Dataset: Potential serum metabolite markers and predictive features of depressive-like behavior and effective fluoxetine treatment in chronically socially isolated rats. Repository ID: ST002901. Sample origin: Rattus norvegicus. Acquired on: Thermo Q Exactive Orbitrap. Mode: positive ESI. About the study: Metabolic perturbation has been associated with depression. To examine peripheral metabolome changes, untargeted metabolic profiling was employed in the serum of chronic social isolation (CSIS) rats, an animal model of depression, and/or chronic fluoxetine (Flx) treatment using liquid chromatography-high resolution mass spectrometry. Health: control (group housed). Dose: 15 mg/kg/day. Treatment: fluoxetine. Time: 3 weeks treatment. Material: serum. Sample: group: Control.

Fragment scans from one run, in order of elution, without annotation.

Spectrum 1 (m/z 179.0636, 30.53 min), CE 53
MAJOR (over 50%): 125.0161; 179.0645; 135.0141; 136.0229; 116.0399.

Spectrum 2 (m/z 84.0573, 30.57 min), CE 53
MAJOR (over 50%): 56.0500. MODERATE (15 to 50%): 68.9998; 63.0936.

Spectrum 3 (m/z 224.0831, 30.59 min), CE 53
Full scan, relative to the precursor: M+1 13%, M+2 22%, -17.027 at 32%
MAJOR (over 50%): 72.9374; 56.9427. MODERATE (15 to 50%): 113.9641; 131.9745; 159.9697; 125.0154; 90.9482. MINOR (up to 15%): 55.9349; 141.9599.

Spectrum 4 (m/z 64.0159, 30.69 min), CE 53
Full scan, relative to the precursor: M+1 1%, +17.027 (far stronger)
MAJOR (over 50%): 51.2715; 62.3603.

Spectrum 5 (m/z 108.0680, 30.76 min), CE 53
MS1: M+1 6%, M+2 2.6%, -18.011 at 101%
MAJOR (over 50%): 99.0332; 98.8842; 91.9500; 64.9079; 54.9216; 68.8818; 93.1097; 57.9606; 77.9300; 74.9091; 65.0749; 63.9572; 100.1088; 64.0052; 87.0675; 65.9444.

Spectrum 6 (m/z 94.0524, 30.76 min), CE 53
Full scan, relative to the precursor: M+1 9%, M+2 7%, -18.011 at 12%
MAJOR (over 50%): 67.3891; 65.2875; 59.4418; 54.0344.

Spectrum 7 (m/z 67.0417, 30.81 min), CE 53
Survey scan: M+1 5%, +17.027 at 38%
MAJOR (over 50%): 57.5896.

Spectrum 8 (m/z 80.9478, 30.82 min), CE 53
MAJOR (over 50%): 54.0344. MODERATE (15 to 50%): 53.9979. MINOR (up to 15%): 60.4199; 50.1414.

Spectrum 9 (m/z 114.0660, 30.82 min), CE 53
MAJOR (over 50%): 114.0670; 70.5480; 56.5965; 53.9127.

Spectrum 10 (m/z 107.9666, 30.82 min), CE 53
MAJOR (over 50%): 67.4855; 97.2954; 69.4014; 60.0017; 57.1066.

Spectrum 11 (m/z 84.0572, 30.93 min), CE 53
MAJOR (over 50%): 56.0499.

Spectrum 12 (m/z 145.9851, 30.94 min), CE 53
MAJOR (over 50%): 62.9294. MODERATE (15 to 50%): 53.7557; 74.5151; 135.1591; 99.1996; 138.7463; 63.2428; 62.3230; 106.4420; 110.1980; 57.2223; 53.3527; 51.0227; 52.8226.

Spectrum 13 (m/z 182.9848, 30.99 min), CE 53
MAJOR (over 50%): 91.9494; 117.7138; 147.8837; 85.0118; 52.3195; 53.6356; 52.5909; 69.6603.

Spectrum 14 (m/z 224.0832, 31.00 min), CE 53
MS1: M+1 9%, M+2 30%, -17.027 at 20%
MAJOR (over 50%): 56.9427; 72.9374. MODERATE (15 to 50%): 113.9639; 131.9748; 125.0155; 90.9479; 159.9693; 55.9349; 141.9578. MINOR (up to 15%): 211.9327; 154.9910; 115.0538.

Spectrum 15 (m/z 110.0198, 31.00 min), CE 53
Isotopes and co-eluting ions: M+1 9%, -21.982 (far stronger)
MAJOR (over 50%): 105.0500; 91.9520; 97.5625; 51.0349.

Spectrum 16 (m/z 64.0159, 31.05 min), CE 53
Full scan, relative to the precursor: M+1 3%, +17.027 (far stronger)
MAJOR (over 50%): 59.0597.

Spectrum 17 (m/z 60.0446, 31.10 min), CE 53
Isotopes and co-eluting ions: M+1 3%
MAJOR (over 50%): 60.0449. MINOR (up to 15%): 57.8004; 57.5539.

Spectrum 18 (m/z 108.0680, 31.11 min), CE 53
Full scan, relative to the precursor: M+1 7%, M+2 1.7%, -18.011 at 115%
MAJOR (over 50%): 51.4860; 61.3442; 70.6575; 68.5947; 58.1469; 50.1441.

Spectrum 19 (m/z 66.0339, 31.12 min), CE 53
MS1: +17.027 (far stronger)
MAJOR (over 50%): 66.0342. MINOR (up to 15%): 63.4875.

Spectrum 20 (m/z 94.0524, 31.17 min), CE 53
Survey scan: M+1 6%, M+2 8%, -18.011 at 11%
MAJOR (over 50%): 69.6630; 75.3161; 59.7683; 50.3160.

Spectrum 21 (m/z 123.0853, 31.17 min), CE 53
MAJOR (over 50%): 123.0858. MINOR (up to 15%): 95.0688; 96.8551.

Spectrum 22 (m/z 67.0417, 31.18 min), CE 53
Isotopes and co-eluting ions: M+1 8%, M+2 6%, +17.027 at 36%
MAJOR (over 50%): 57.7512.

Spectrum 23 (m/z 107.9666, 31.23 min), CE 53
MAJOR (over 50%): 76.8615; 90.4294; 94.2947.

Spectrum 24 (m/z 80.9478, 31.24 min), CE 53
MAJOR (over 50%): 54.0344. MODERATE (15 to 50%): 53.9979. MINOR (up to 15%): 55.9158; 58.0475.

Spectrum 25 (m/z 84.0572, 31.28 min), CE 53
MAJOR (over 50%): 56.0499; 56.9988.

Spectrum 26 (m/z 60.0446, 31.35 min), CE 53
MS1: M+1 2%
MAJOR (over 50%): 56.2145; 52.9228.

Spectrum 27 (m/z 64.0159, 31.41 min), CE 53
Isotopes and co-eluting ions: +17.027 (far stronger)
MAJOR (over 50%): 64.0182; 58.8604; 51.4780; 50.7627; 58.9437; 54.7868.

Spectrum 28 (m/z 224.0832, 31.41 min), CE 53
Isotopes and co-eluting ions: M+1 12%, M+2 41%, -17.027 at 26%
MAJOR (over 50%): 56.9426; 72.9374; 113.9639. MODERATE (15 to 50%): 131.9748; 159.9699; 90.9478; 125.0152. MINOR (up to 15%): 207.0579; 142.1151; 154.9906; 76.8973; 55.9350; 72.9340; 80.9525.

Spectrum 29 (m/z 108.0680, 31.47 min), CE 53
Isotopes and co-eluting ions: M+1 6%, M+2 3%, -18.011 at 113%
MAJOR (over 50%): 91.9487; 52.1111; 69.8583; 76.0971; 51.5953.

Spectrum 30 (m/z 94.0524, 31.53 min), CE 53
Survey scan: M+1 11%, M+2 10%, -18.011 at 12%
MAJOR (over 50%): 54.0342; 71.5315; 84.7203; 50.2004.
